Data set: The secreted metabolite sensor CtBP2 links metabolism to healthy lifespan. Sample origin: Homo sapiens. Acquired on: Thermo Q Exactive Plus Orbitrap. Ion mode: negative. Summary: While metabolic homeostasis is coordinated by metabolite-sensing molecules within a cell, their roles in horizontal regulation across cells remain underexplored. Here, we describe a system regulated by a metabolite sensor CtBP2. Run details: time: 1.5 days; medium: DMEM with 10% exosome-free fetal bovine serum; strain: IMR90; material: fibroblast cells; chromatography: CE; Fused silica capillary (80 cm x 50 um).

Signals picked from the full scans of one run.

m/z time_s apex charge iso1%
683.012 233 4.9e3 - -
98.974 235 6.2e3 - -
75.562 235 1.7e4 - -
608.836 236 6.0e3 - -
108.996 237 3.6e4 - -
176.936 237 2.8e4 - -
94.981 240 4.5e4 - -
76.970 240 1.6e4 - -
314.905 240 9.6e3 - -
232.902 240 4.9e3 - -
306.228 241 2.1e4 - -
330.879 241 4.9e3 - -
334.223 242 7.3e4 1 15
237.099 242 6.8e3 - -
108.996 243 3.5e4 - -
76.970 244 1.8e4 - -
80.963 244 4.7e3 - -
610.799 244 2.0e4 - -
512.822 244 1.8e4 1 10
216.928 244 1.4e4 - -
412.882 244 1.2e4 - -
510.859 244 7.7e3 - -
488.877 245 2.6e4 - -
432.856 245 1.1e4 - -
334.879 245 1.6e4 - -
586.854 246 1.3e4 - -
176.936 246 3.1e4 - -
108.996 247 3.2e4 - -
76.970 247 1.4e4 - -
421.123 247 2.2e5 1 13
519.099 247 6.6e4 1 14
617.076 247 4.7e4 1 14
715.052 247 2.7e4 1 10
745.275 247 1.4e4 - -
443.105 247 8.0e3 - -
813.030 248 8.5e3 - -
419.134 248 5.5e3 - -
144.992 248 5.3e3 - -
78.960 248 6.9e3 - -
94.981 250 4.4e4 - -
